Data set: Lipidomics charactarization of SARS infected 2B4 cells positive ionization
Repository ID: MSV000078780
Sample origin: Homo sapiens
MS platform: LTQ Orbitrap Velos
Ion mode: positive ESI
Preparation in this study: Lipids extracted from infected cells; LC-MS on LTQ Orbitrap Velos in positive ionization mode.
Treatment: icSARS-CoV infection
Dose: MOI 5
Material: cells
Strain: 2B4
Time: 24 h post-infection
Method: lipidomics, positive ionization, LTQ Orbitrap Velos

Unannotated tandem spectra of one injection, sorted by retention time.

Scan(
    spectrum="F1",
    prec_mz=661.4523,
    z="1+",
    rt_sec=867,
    MZ=np.array([175.065, 177.063, 221.112, 235.125, 255.173, 265.145, 291.251, 309.182, 317.249, 335.259, 353.222, 441.321, 529.419, 535.349, 573.445, 617.464, 618.487, 643.463]),
    int=np.array([147, 305, 139, 162, 134, 188, 999, 224, 145, 673, 193, 138, 184, 586, 603, 696, 596, 144])
)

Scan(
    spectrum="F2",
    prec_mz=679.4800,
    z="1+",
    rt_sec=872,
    MZ=np.array([618.497, 619.492, 661.562, 662.459, 663.119]),
    int=np.array([35, 164, 450, 999, 48])
)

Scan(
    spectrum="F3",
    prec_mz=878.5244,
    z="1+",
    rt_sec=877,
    MZ=np.array([229.061, 271.042, 343.254, 385.074, 457.361, 498.407, 499.321, 517.349, 571.389, 612.686, 613.374, 687.316, 727.418, 729.518, 801.486, 843.448, 860.450, 861.598]),
    int=np.array([133, 999, 41, 241, 84, 37, 173, 59, 53, 38, 65, 57, 35, 39, 105, 965, 116, 196])
)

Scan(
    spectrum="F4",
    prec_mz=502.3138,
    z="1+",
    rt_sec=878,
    MZ=np.array([361.243, 415.290, 431.054, 432.275, 446.292, 466.352, 467.314, 471.724, 472.394, 484.307, 485.330, 494.325, 502.318]),
    int=np.array([338, 40, 84, 36, 45, 30, 51, 52, 57, 288, 999, 57, 72])
)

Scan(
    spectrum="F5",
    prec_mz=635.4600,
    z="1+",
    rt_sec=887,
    MZ=np.array([574.472, 575.432, 617.530, 618.425, 619.099]),
    int=np.array([37, 219, 437, 999, 37])
)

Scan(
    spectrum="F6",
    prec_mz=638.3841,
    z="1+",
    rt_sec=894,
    MZ=np.array([578.510, 603.434, 619.600, 620.461, 621.446]),
    int=np.array([69, 45, 46, 999, 617])
)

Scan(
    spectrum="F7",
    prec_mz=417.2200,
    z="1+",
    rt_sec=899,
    MZ=np.array([119.043, 120.053, 121.049, 126.991, 132.993, 278.128, 279.078, 295.090, 296.079, 297.082, 335.213, 343.186, 347.203, 361.135, 371.241, 381.171, 399.250, 401.046]),
    int=np.array([999, 745, 187, 72, 50, 51, 85, 57, 190, 272, 82, 42, 82, 91, 68, 53, 300, 66])
)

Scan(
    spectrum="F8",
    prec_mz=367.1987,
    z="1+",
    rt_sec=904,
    MZ=np.array([297.123, 311.167, 331.236, 339.196, 348.285, 349.258, 367.200]),
    int=np.array([999, 48, 594, 55, 55, 128, 54])
)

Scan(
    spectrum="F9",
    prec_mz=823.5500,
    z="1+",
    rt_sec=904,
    MZ=np.array([235.070, 291.242, 763.565, 806.579, 807.552]),
    int=np.array([45, 50, 999, 553, 112])
)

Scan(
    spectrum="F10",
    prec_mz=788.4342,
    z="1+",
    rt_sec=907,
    MZ=np.array([183.981, 393.188, 419.204, 603.554, 619.325, 677.366, 753.391]),
    int=np.array([133, 39, 80, 116, 34, 317, 999])
)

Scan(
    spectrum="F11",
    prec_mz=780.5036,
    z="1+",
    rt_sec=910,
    MZ=np.array([235.054, 247.151, 279.083, 291.181, 335.195, 719.617, 720.552, 745.455, 763.487, 764.190]),
    int=np.array([87, 31, 37, 108, 56, 65, 642, 54, 999, 39])
)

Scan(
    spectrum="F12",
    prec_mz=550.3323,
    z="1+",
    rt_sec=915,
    MZ=np.array([265.149, 506.276, 507.252, 532.588, 533.384, 541.529]),
    int=np.array([222, 43, 313, 152, 999, 352])
)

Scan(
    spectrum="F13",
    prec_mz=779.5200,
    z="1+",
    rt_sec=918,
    MZ=np.array([235.011, 291.192, 335.201, 719.485, 720.119, 762.528, 763.487]),
    int=np.array([46, 66, 37, 999, 37, 740, 126])
)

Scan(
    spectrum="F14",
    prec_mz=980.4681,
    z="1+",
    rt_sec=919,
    MZ=np.array([209.111, 226.984, 433.400, 493.268, 511.277, 569.411, 737.384, 777.430, 795.467, 945.689, 962.843, 963.525]),
    int=np.array([33, 148, 31, 999, 311, 30, 93, 798, 647, 38, 99, 132])
)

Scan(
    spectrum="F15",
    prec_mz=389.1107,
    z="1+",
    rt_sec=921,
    MZ=np.array([109.101, 123.117, 147.117, 173.058, 174.866, 187.111, 237.142, 264.805, 270.280, 286.272, 288.292, 315.227, 325.217, 333.124, 333.167, 351.204, 352.206, 353.202]),
    int=np.array([47, 55, 52, 98, 43, 70, 47, 51, 115, 55, 67, 204, 44, 128, 94, 867, 449, 999])
)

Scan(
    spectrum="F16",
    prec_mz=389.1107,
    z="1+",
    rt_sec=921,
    MZ=np.array([287.249, 297.101, 305.183, 315.106, 319.163, 329.252, 332.177, 333.168, 342.224, 343.162, 345.282, 351.154, 352.186, 353.165, 361.145, 370.270, 371.199, 372.246]),
    int=np.array([65, 146, 62, 204, 75, 82, 126, 517, 90, 190, 79, 327, 165, 588, 143, 151, 999, 137])
)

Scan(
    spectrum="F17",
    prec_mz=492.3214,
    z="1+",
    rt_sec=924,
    MZ=np.array([133.085, 249.029, 338.875, 363.171, 363.283, 364.288, 386.310, 390.019, 393.928, 410.422, 418.222, 421.322, 422.325, 451.226, 455.347, 456.350, 485.320, 492.325]),
    int=np.array([57, 39, 39, 43, 195, 190, 48, 40, 41, 40, 68, 135, 179, 47, 188, 191, 39, 999])
)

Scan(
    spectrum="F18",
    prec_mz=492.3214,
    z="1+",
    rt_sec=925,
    MZ=np.array([363.224, 419.211, 421.315, 422.277, 436.201, 456.320, 474.316, 475.295, 476.097, 483.932]),
    int=np.array([36, 33, 128, 70, 82, 41, 118, 999, 42, 120])
)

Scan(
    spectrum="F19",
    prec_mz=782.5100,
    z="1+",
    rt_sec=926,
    MZ=np.array([184.009, 235.044, 236.042, 247.135, 279.058, 280.112, 291.176, 292.181, 293.203, 335.195, 336.226, 599.521, 638.441, 722.547, 723.533, 747.423, 764.496, 765.529]),
    int=np.array([79, 204, 104, 56, 105, 65, 218, 204, 65, 112, 115, 60, 69, 66, 345, 56, 605, 999])
)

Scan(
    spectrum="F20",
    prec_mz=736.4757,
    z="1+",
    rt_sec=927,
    MZ=np.array([235.066, 247.158, 279.105, 291.206, 323.131, 335.227, 593.315, 675.508, 676.513, 719.475]),
    int=np.array([119, 42, 56, 180, 32, 92, 54, 34, 309, 999])
)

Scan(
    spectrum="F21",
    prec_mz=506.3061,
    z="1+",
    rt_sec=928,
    MZ=np.array([265.141, 407.150, 488.504, 489.325]),
    int=np.array([84, 48, 142, 999])
)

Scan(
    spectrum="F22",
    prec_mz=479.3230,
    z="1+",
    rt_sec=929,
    MZ=np.array([329.243, 365.220, 373.269, 397.306, 405.173, 409.246, 433.282, 479.324]),
    int=np.array([163, 245, 610, 39, 40, 999, 108, 560])
)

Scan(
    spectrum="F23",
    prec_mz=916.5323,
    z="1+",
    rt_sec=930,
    MZ=np.array([195.009, 235.050, 238.999, 247.163, 255.094, 279.086, 283.052, 291.197, 299.218, 317.210, 327.078, 335.218, 343.169, 371.073, 459.129, 773.431, 898.656, 899.555]),
    int=np.array([59, 53, 119, 150, 66, 53, 527, 537, 94, 83, 174, 267, 52, 75, 74, 116, 64, 999])
)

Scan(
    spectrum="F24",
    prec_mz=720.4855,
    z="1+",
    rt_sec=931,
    MZ=np.array([184.002, 219.047, 247.154, 291.163, 317.189, 335.205, 491.341, 529.335, 573.407, 577.326, 617.422, 685.360, 702.385, 703.452]),
    int=np.array([118, 68, 46, 191, 37, 147, 109, 39, 74, 42, 999, 42, 37, 268])
)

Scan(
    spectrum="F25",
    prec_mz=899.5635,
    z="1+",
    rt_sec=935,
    MZ=np.array([296.157, 340.212, 440.318, 484.352, 515.354, 528.384, 572.414, 616.453, 660.486, 704.488, 720.502, 748.527, 751.454, 764.532, 765.465, 792.581, 808.558, 882.564]),
    int=np.array([229, 210, 186, 314, 157, 493, 528, 312, 447, 159, 196, 999, 192, 248, 206, 248, 623, 159])
)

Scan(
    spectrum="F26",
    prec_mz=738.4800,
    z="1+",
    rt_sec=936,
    MZ=np.array([235.030, 236.045, 237.061, 247.145, 279.092, 280.097, 291.182, 292.179, 293.181, 335.225, 336.220, 337.222, 594.338, 595.336, 678.467, 703.420, 720.566, 721.498]),
    int=np.array([122, 76, 39, 40, 45, 36, 140, 152, 86, 51, 77, 52, 35, 66, 47, 44, 111, 999])
)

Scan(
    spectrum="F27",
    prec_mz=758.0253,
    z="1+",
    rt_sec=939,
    MZ=np.array([184.009, 339.973, 503.166, 722.647, 739.474, 740.735, 741.573]),
    int=np.array([451, 999, 47, 36, 84, 279, 53])
)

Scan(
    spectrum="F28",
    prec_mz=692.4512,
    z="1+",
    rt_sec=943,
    MZ=np.array([191.039, 235.066, 247.160, 279.103, 291.196, 323.146, 335.228, 549.309, 632.458, 675.462, 676.071]),
    int=np.array([39, 142, 43, 70, 200, 38, 118, 89, 116, 999, 42])
)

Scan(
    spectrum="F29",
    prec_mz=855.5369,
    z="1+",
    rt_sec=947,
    MZ=np.array([296.172, 340.214, 384.255, 440.328, 471.340, 484.375, 515.377, 528.420, 572.424, 616.458, 676.488, 704.522, 707.461, 720.527, 721.472, 748.562, 764.557, 838.558]),
    int=np.array([226, 218, 175, 223, 227, 389, 170, 497, 343, 393, 160, 999, 193, 241, 226, 229, 613, 192])
)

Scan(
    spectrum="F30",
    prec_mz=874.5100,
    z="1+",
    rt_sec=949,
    MZ=np.array([197.042, 241.003, 247.141, 273.210, 283.053, 285.041, 291.164, 292.197, 317.294, 329.103, 335.249, 417.125, 461.251, 689.688, 731.424, 839.528, 856.506, 857.515]),
    int=np.array([64, 99, 112, 66, 72, 372, 440, 90, 74, 125, 250, 64, 64, 211, 170, 65, 112, 999])
)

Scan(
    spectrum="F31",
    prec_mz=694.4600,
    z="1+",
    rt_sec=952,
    MZ=np.array([191.017, 235.068, 236.062, 237.053, 279.101, 280.143, 291.179, 292.183, 293.215, 335.218, 336.211, 337.289, 550.296, 551.295, 634.512, 676.503, 677.482]),
    int=np.array([34, 108, 64, 44, 41, 35, 120, 130, 97, 49, 81, 63, 39, 94, 31, 56, 999])
)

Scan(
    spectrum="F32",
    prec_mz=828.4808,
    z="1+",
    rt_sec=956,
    MZ=np.array([107.025, 121.064, 133.085, 147.080, 149.095, 151.015, 151.051, 165.090, 195.041, 247.204, 291.230]),
    int=np.array([33, 81, 50, 74, 43, 999, 49, 74, 65, 240, 235])
)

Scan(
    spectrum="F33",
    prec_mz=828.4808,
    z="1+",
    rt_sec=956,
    MZ=np.array([194.972, 235.051, 238.970, 247.130, 255.102, 283.023, 291.160, 299.210, 317.225, 327.057, 335.212, 343.200, 371.091, 415.080, 629.524, 685.293, 811.430, 812.462]),
    int=np.array([116, 76, 121, 174, 66, 569, 614, 79, 74, 188, 322, 53, 77, 82, 66, 179, 999, 78])
)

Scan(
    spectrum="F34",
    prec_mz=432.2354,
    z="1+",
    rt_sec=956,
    MZ=np.array([98.984, 151.072, 165.090, 199.943, 233.150, 235.167, 245.148, 279.193, 315.228, 316.222, 316.327, 317.243, 318.247, 329.073, 331.223, 349.231, 361.269, 362.272]),
    int=np.array([274, 86, 50, 43, 66, 123, 74, 127, 113, 39, 44, 62, 79, 46, 71, 42, 999, 398])
)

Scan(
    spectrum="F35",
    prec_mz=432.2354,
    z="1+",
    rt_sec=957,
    MZ=np.array([279.261, 288.267, 315.291, 317.288, 318.275, 320.922, 322.998, 343.219, 344.015, 361.272, 362.296, 385.367, 386.378, 413.380, 414.255, 415.234]),
    int=np.array([75, 74, 31, 302, 63, 58, 36, 42, 39, 883, 268, 40, 33, 66, 198, 999])
)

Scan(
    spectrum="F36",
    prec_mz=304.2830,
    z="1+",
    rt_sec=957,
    MZ=np.array([91.054, 118.086, 122.081, 151.072, 212.236, 221.149, 242.218, 256.262, 286.272, 304.281]),
    int=np.array([15, 11, 87, 5, 28, 6, 6, 129, 13, 999])
)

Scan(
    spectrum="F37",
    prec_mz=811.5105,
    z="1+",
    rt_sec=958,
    MZ=np.array([296.180, 340.214, 384.249, 428.282, 440.306, 471.310, 484.352, 515.370, 528.387, 572.433, 616.445, 660.497, 663.428, 676.474, 677.434, 704.515, 720.508, 794.533]),
    int=np.array([337, 253, 180, 164, 272, 237, 517, 228, 420, 453, 196, 999, 160, 194, 236, 225, 550, 203])
)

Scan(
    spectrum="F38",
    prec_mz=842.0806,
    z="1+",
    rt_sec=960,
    MZ=np.array([339.964, 468.013, 486.027, 656.583, 825.042]),
    int=np.array([303, 999, 39, 31, 434])
)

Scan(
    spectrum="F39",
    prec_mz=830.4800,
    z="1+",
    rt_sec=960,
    MZ=np.array([197.047, 235.065, 247.133, 273.177, 283.013, 284.042, 285.027, 291.166, 292.155, 299.113, 327.090, 329.181, 335.207, 336.206, 686.307, 687.305, 812.488, 813.470]),
    int=np.array([98, 130, 189, 91, 328, 148, 529, 718, 265, 127, 105, 170, 350, 142, 107, 187, 903, 999])
)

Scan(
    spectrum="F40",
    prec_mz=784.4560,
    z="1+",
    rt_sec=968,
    MZ=np.array([195.003, 235.079, 239.049, 247.174, 255.110, 273.214, 279.143, 283.065, 289.240, 291.221, 299.149, 317.238, 327.067, 335.228, 371.107, 415.169, 641.340, 767.491]),
    int=np.array([121, 82, 122, 189, 68, 59, 77, 685, 58, 758, 79, 96, 247, 409, 87, 71, 295, 999])
)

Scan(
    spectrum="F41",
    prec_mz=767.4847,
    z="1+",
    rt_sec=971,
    MZ=np.array([296.177, 340.217, 384.270, 427.321, 440.355, 471.345, 484.382, 515.332, 528.426, 559.414, 572.440, 616.474, 632.483, 633.422, 660.519, 676.516, 704.509, 750.528]),
    int=np.array([487, 364, 282, 200, 505, 360, 445, 252, 594, 206, 206, 999, 195, 247, 194, 573, 196, 350])
)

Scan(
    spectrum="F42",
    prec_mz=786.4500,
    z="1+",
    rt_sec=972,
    MZ=np.array([184.029, 196.985, 235.086, 241.083, 247.204, 283.051, 285.044, 291.185, 292.165, 299.236, 317.190, 329.090, 335.234, 373.168, 642.350, 643.337, 768.533, 769.455]),
    int=np.array([278, 101, 81, 86, 195, 140, 538, 708, 111, 88, 89, 167, 342, 82, 80, 268, 310, 999])
)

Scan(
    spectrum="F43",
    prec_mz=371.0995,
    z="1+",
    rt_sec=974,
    MZ=np.array([91.057, 266.998, 268.977, 285.008, 299.061, 315.158, 355.068]),
    int=np.array([138, 38, 68, 999, 48, 39, 372])
)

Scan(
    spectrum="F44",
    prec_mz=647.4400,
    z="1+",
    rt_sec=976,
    MZ=np.array([235.055, 247.164, 279.110, 291.187, 323.107, 335.226, 505.258, 587.427, 629.548, 630.453, 631.436]),
    int=np.array([135, 30, 56, 201, 38, 106, 143, 621, 49, 999, 360])
)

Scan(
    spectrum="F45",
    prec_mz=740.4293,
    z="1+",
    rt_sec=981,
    MZ=np.array([150.928, 194.976, 209.048, 235.054, 239.008, 247.146, 255.098, 279.101, 283.034, 291.171, 317.186, 327.048, 335.204, 371.071, 415.114, 597.266, 722.638, 723.433]),
    int=np.array([115, 122, 67, 83, 121, 161, 65, 70, 581, 732, 93, 201, 377, 105, 81, 364, 87, 999])
)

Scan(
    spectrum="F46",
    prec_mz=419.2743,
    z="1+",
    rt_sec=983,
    MZ=np.array([159.048, 363.156, 401.223, 419.280]),
    int=np.array([51, 999, 124, 779])
)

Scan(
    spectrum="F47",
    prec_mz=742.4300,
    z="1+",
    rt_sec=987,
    MZ=np.array([152.961, 197.004, 235.044, 241.025, 247.164, 255.118, 283.064, 284.043, 285.059, 291.229, 292.202, 317.235, 329.062, 335.231, 373.144, 599.279, 724.492, 725.456]),
    int=np.array([152, 83, 75, 96, 151, 76, 74, 66, 484, 570, 87, 76, 175, 334, 72, 336, 129, 999])
)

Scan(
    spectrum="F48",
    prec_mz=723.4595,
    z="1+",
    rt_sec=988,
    MZ=np.array([239.104, 296.172, 310.200, 340.224, 384.261, 427.315, 428.289, 440.347, 471.328, 484.374, 515.403, 528.386, 572.431, 589.384, 616.472, 632.472, 660.458, 706.474]),
    int=np.array([203, 546, 196, 365, 190, 261, 226, 429, 387, 539, 316, 218, 999, 233, 212, 461, 225, 442])
)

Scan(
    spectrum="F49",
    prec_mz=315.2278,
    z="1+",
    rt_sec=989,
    MZ=np.array([89.043, 117.038, 121.039, 133.030, 165.048, 177.081, 187.097, 193.055, 209.071, 221.118, 227.071, 245.138, 253.134, 259.103, 269.156, 271.157, 287.154, 297.164]),
    int=np.array([174, 860, 141, 602, 636, 231, 227, 121, 999, 69, 160, 452, 102, 156, 107, 132, 70, 599])
)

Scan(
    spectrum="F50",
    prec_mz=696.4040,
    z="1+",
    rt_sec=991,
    MZ=np.array([150.935, 165.007, 194.987, 209.028, 238.983, 247.156, 253.047, 255.185, 279.105, 283.044, 291.181, 317.192, 327.056, 335.214, 371.111, 553.209, 678.688, 679.402]),
    int=np.array([299, 79, 118, 116, 92, 143, 76, 67, 76, 600, 739, 67, 203, 361, 105, 705, 103, 999])
)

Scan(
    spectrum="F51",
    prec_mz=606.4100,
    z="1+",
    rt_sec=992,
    MZ=np.array([235.049, 236.168, 265.206, 267.277, 279.077, 280.125, 291.156, 292.226, 293.181, 335.287, 336.261, 337.298, 409.327, 462.274, 463.242, 571.382, 588.498, 589.406]),
    int=np.array([100, 47, 66, 34, 31, 33, 73, 101, 55, 52, 87, 68, 36, 94, 227, 45, 114, 999])
)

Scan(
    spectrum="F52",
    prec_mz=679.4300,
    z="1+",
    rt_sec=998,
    MZ=np.array([239.132, 296.170, 340.193, 384.262, 396.303, 427.272, 440.334, 471.317, 484.382, 515.359, 528.414, 531.348, 572.439, 588.433, 616.433, 619.442, 661.439, 662.453]),
    int=np.array([130, 346, 181, 142, 117, 208, 361, 241, 110, 210, 554, 300, 115, 233, 117, 109, 142, 999])
)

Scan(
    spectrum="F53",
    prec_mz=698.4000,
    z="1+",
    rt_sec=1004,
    MZ=np.array([150.950, 152.950, 165.019, 196.984, 209.078, 235.091, 240.999, 247.169, 255.100, 283.048, 285.044, 291.202, 317.219, 329.096, 335.225, 373.104, 555.246, 681.416]),
    int=np.array([52, 278, 57, 69, 72, 65, 74, 110, 63, 55, 441, 583, 67, 167, 303, 70, 528, 999])
)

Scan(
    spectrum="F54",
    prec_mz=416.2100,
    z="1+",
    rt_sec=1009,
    MZ=np.array([91.037, 119.051, 120.048, 126.998, 133.012, 133.988, 234.137, 277.001, 278.067, 295.090, 296.079, 397.349, 398.296, 399.292]),
    int=np.array([39, 999, 625, 79, 54, 36, 48, 48, 77, 174, 256, 51, 138, 189])
)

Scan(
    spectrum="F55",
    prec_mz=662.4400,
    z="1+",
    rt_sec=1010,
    MZ=np.array([161.022, 205.022, 235.036, 247.141, 249.056, 255.146, 279.078, 291.174, 293.080, 305.175, 335.194, 336.975, 349.215, 505.224, 519.263, 627.262, 644.480, 645.424]),
    int=np.array([54, 63, 122, 80, 240, 50, 70, 481, 103, 85, 254, 59, 48, 61, 267, 83, 75, 999])
)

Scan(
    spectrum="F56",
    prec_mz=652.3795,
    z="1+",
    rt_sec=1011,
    MZ=np.array([150.967, 165.065, 184.045, 195.021, 209.052, 233.127, 239.055, 247.221, 253.107, 259.135, 283.060, 291.209, 327.129, 335.229, 509.247, 597.381, 634.557, 635.401]),
    int=np.array([368, 86, 88, 85, 143, 114, 86, 76, 62, 160, 446, 478, 180, 328, 999, 174, 136, 768])
)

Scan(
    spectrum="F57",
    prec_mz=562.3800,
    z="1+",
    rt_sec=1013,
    MZ=np.array([235.031, 236.080, 237.083, 291.260, 292.249, 293.209, 337.230, 417.209, 418.203, 419.225, 461.333, 544.358, 545.394]),
    int=np.array([44, 37, 36, 37, 56, 62, 31, 41, 135, 235, 34, 90, 999])
)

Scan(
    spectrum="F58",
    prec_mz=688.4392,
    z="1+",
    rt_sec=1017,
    MZ=np.array([469.266, 503.412, 559.311, 577.317, 588.165, 590.552, 597.422, 603.403, 615.372, 628.503, 629.433, 632.392, 642.354, 645.519, 652.434, 653.513, 670.352, 671.476]),
    int=np.array([79, 93, 39, 238, 53, 72, 167, 40, 212, 52, 49, 139, 57, 60, 157, 195, 661, 999])
)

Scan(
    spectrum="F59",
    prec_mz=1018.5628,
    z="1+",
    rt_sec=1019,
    MZ=np.array([265.309, 493.327, 549.426, 635.529, 697.363, 777.428, 833.572, 846.610, 902.610, 947.646, 948.610, 958.543, 972.546, 973.596, 974.716, 983.687, 1000.525, 1001.663]),
    int=np.array([117, 175, 230, 98, 90, 839, 883, 78, 110, 131, 78, 202, 147, 93, 89, 261, 999, 693])
)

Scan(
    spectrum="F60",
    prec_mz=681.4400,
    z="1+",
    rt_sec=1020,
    MZ=np.array([296.163, 297.170, 298.191, 341.226, 385.257, 441.343, 442.324, 473.373, 486.498, 517.481, 529.405, 530.430, 533.399, 574.462, 590.442, 618.528, 663.421, 664.549]),
    int=np.array([369, 271, 264, 204, 232, 243, 453, 390, 199, 351, 290, 999, 217, 243, 424, 273, 520, 662])
)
